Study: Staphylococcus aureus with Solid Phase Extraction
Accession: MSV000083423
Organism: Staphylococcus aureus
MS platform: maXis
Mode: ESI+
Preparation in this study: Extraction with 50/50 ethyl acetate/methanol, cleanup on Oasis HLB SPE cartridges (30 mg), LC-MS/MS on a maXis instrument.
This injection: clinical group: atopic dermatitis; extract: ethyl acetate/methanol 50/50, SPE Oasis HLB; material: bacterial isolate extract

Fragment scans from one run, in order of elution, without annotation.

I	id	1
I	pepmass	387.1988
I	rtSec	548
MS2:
274.0405 | 150
284.1434 | 146
298.0677 | 77
303.0664 | 223
329.3239 | 103
341.1956 | 210
385.1898 | 348
385.2301 | 202
387.1990 | 1000

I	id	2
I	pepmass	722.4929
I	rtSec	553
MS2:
251.0425 | 99
308.1183 | 61
327.0762 | 278
383.1428 | 164
384.1403 | 110
439.2033 | 465
440.1880 | 110
495.2659 | 633
496.2703 | 250
497.2623 | 55
551.3248 | 573
551.3829 | 66
552.3318 | 159
607.3874 | 579
608.3954 | 110
609.4007 | 72
661.4440 | 53
663.4574 | 1000
664.4567 | 556
665.4498 | 120
685.4333 | 356
686.4492 | 74

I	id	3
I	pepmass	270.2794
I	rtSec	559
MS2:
153.0923 | 73
270.2805 | 1000

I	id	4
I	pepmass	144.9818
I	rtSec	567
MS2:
121.9672 | 791
122.9711 | 209
131.9564 | 192
144.9807 | 1000

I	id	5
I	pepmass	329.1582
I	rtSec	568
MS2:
174.9964 | 88
205.0837 | 130
211.0173 | 122
237.1405 | 164
263.9148 | 109
327.1833 | 75
329.1590 | 1000

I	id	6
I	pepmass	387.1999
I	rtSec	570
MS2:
123.0838 | 127
153.1311 | 114
171.9940 | 140
222.0206 | 125
311.1884 | 148
326.0107 | 112
339.3415 | 107
341.1851 | 96
385.1984 | 75
387.1991 | 1000

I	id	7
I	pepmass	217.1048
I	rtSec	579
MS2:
177.0531 | 140
217.1043 | 1000

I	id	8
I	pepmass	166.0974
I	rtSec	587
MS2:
125.0646 | 108
166.0969 | 1000

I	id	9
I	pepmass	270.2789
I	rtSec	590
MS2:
128.1132 | 82
188.8865 | 63
191.1707 | 50
197.0969 | 67
230.1407 | 55
252.0916 | 91
270.2798 | 1000

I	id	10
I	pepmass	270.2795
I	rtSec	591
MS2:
242.1710 | 39
253.2167 | 17
270.2802 | 1000

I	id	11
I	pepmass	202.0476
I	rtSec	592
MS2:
159.9357 | 96
163.0246 | 116
197.9874 | 162
202.0479 | 1000

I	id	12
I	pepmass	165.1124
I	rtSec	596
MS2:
148.0863 | 59
165.1117 | 1000

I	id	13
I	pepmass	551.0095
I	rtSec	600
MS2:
115.9599 | 676
117.9600 | 545
133.9709 | 1000
183.9563 | 193
212.9298 | 190
224.9458 | 203
229.9124 | 286
245.9352 | 248
247.9239 | 252
248.9079 | 252
250.9080 | 321
280.9376 | 190
310.0022 | 234
317.9448 | 214
339.9746 | 279
354.8731 | 252
433.9383 | 234
486.8033 | 197
509.9891 | 193
526.9930 | 659
537.0043 | 276
545.9537 | 207

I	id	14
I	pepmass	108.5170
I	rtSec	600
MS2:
77.9986 | 965
82.9949 | 765
86.0073 | 694
87.0022 | 670
89.0062 | 1000
89.9380 | 682
90.9374 | 635

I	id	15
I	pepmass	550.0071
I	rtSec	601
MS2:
95.0092 | 376
101.9627 | 165
115.9581 | 1000
131.9799 | 204
133.9675 | 510
151.9814 | 211
166.9400 | 169
229.9218 | 399
248.9243 | 202
250.9142 | 422
255.9403 | 146
321.9288 | 462
327.9782 | 153
411.9506 | 267
453.9394 | 153
454.9264 | 315
517.9949 | 181
526.0118 | 155
527.0001 | 420
527.4864 | 464
527.9979 | 172
543.9693 | 200

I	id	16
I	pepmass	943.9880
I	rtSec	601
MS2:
107.9639 | 106
214.9204 | 68
226.9421 | 55
292.8688 | 79
326.8896 | 68
336.8341 | 51
347.8217 | 51
360.8489 | 58
372.8960 | 61
399.7472 | 83
432.8318 | 51
436.9131 | 65
440.1419 | 48
491.8077 | 72
572.7362 | 59
613.6933 | 59
619.5678 | 75
622.9800 | 49
643.5402 | 72
709.5895 | 58
748.5739 | 59
943.9930 | 1000
